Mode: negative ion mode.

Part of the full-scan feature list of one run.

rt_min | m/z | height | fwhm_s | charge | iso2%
15.36 | 406.266 | 2.4e1 | 3 | - | -
15.36 | 713.180 | 2.2e1 | 3 | - | -
15.36 | 190.853 | 1.3e1 | 7 | - | -
15.36 | 688.547 | 1.1e1 | 4 | - | -
15.37 | 707.452 | 2.9e1 | 6 | - | -
15.37 | 326.180 | 1.3e1 | 4 | - | -
15.37 | 112.984 | 3.2e1 | 22 | - | -
15.37 | 406.259 | 2.7e1 | 4 | - | -
15.37 | 118.924 | 1.8e1 | 5 | - | -
15.37 | 198.861 | 1.3e1 | 8 | - | -
15.38 | 113.925 | 2.9e1 | 27 | - | -
15.38 | 184.860 | 2.4e1 | 10 | - | -
15.38 | 183.853 | 1.6e1 | 8 | - | -
15.38 | 492.104 | 1.2e1 | 5 | - | -
15.39 | 101.929 | 3.0e1 | 6 | - | -
15.40 | 293.174 | 3.8e1 | 7 | - | -
15.40 | 637.136 | 1.6e1 | 3 | - | -
15.40 | 512.614 | 1.1e1 | 3 | - | -
15.40 | 187.853 | 1.0e1 | 5 | - | -
15.41 | 102.936 | 2.2e1 | 6 | - | -
15.42 | 136.893 | 4.2e1 | 9 | - | -
15.42 | 395.248 | 1.6e1 | 4 | - | -
15.42 | 341.716 | 1.3e1 | 5 | - | -
15.42 | 505.192 | 8.1e0 | 4 | - | -
15.43 | 713.158 | 2.7e1 | 5 | - | -
15.43 | 407.264 | 1.2e1 | 4 | - | -
15.44 | 485.277 | 2.9e1 | 10 | - | -
15.44 | 201.851 | 2.5e1 | 4 | - | -
15.44 | 374.716 | 1.7e1 | 6 | - | -
15.44 | 202.857 | 1.0e1 | 5 | - | -
15.44 | 278.778 | 9.1e0 | 6 | - | -
15.46 | 585.353 | 1.9e1 | 6 | - | -
15.47 | 682.441 | 1.3e1 | 10 | - | -
15.47 | 118.925 | 2.5e1 | 4 | - | -
15.47 | 299.774 | 1.7e1 | 5 | - | -
15.48 | 208.824 | 2.0e1 | 11 | - | -
15.48 | 283.781 | 1.3e1 | 4 | - | -
15.49 | 451.323 | 1.2e1 | 5 | - | -
15.51 | 372.707 | 1.5e1 | 11 | - | -
15.52 | 141.925 | 1.1e1 | 5 | - | -
15.53 | 174.858 | 2.6e1 | 4 | - | -
15.53 | 407.271 | 1.1e1 | 3 | - | -
15.53 | 476.180 | 1.0e1 | 5 | - | -
15.54 | 136.888 | 4.2e1 | 3 | - | -
15.54 | 118.900 | 1.2e1 | 3 | - | -
15.55 | 485.281 | 2.9e1 | 4 | - | -
15.55 | 695.550 | 1.7e1 | 6 | - | -
15.55 | 699.497 | 1.2e1 | 6 | - | -
15.56 | 308.748 | 2.6e1 | 12 | - | -
15.56 | 109.934 | 8.1e0 | 7 | - | -
15.57 | 144.921 | 4.3e1 | 24 | - | -
15.58 | 234.817 | 2.0e1 | 3 | - | -
15.58 | 293.177 | 3.6e1 | 12 | - | -
15.58 | 683.456 | 2.0e1 | 6 | - | -
15.58 | 198.867 | 1.7e1 | 7 | - | -
15.59 | 297.775 | 1.4e1 | 4 | - | -
15.59 | 102.948 | 1.3e1 | 6 | - | -
15.59 | 146.935 | 1.1e1 | 5 | - | -
15.60 | 201.854 | 2.6e1 | 3 | - | -
15.61 | 102.929 | 1.2e1 | 6 | - | -
15.62 | 174.862 | 3.0e1 | 7 | - | -
15.62 | 681.442 | 2.8e1 | 5 | - | -
15.62 | 274.781 | 2.4e1 | 4 | - | -
15.62 | 421.228 | 1.0e1 | 4 | - | -
15.63 | 136.892 | 4.3e1 | 9 | - | -
15.63 | 713.163 | 2.9e1 | 5 | - | -
15.63 | 210.816 | 1.9e1 | 5 | - | -
15.63 | 290.794 | 9.3e0 | 3 | - | -
15.64 | 425.277 | 9.5e0 | 6 | - | -
15.64 | 637.137 | 9.1e0 | 7 | - | -
15.64 | 114.935 | 3.2e1 | 7 | - | -
15.64 | 471.321 | 1.4e1 | 8 | - | -
15.64 | 767.506 | 9.1e0 | 5 | - | -
15.64 | 645.533 | 8.1e0 | 3 | - | -
15.65 | 197.853 | 2.7e1 | 5 | - | -
15.65 | 707.478 | 2.4e1 | 8 | - | -
15.65 | 316.773 | 1.5e1 | 4 | - | -
15.65 | 667.481 | 1.4e1 | 5 | - | -
15.65 | 400.693 | 1.0e1 | 5 | - | -
15.66 | 167.861 | 1.2e1 | 4 | - | -
15.67 | 276.778 | 1.7e1 | 7 | - | -
15.68 | 714.190 | 1.5e1 | 7 | - | -
15.68 | 189.856 | 1.5e1 | 4 | - | -
15.68 | 120.895 | 6.1e0 | 4 | - | -
15.71 | 201.858 | 2.9e1 | 3 | - | -
15.72 | 325.185 | 3.9e1 | 8 | - | -
15.72 | 174.863 | 2.2e1 | 3 | - | -
15.72 | 669.515 | 1.2e1 | 5 | - | -
15.72 | 126.927 | 1.1e1 | 5 | - | -
15.73 | 136.893 | 2.8e1 | 4 | - | -
15.73 | 925.207 | 2.4e1 | 5 | - | -
15.73 | 202.858 | 8.1e0 | 5 | - | -
15.74 | 184.865 | 2.3e1 | 5 | - | -
15.75 | 485.278 | 3.0e1 | 10 | - | -
15.75 | 713.173 | 3.2e1 | 6 | - | -
15.75 | 274.785 | 2.9e1 | 4 | - | -
15.75 | 531.107 | 1.5e1 | 6 | - | -
15.76 | 208.829 | 1.7e1 | 8 | - | -
15.77 | 184.861 | 2.4e1 | 3 | - | -
15.77 | 174.857 | 2.4e1 | 9 | - | -
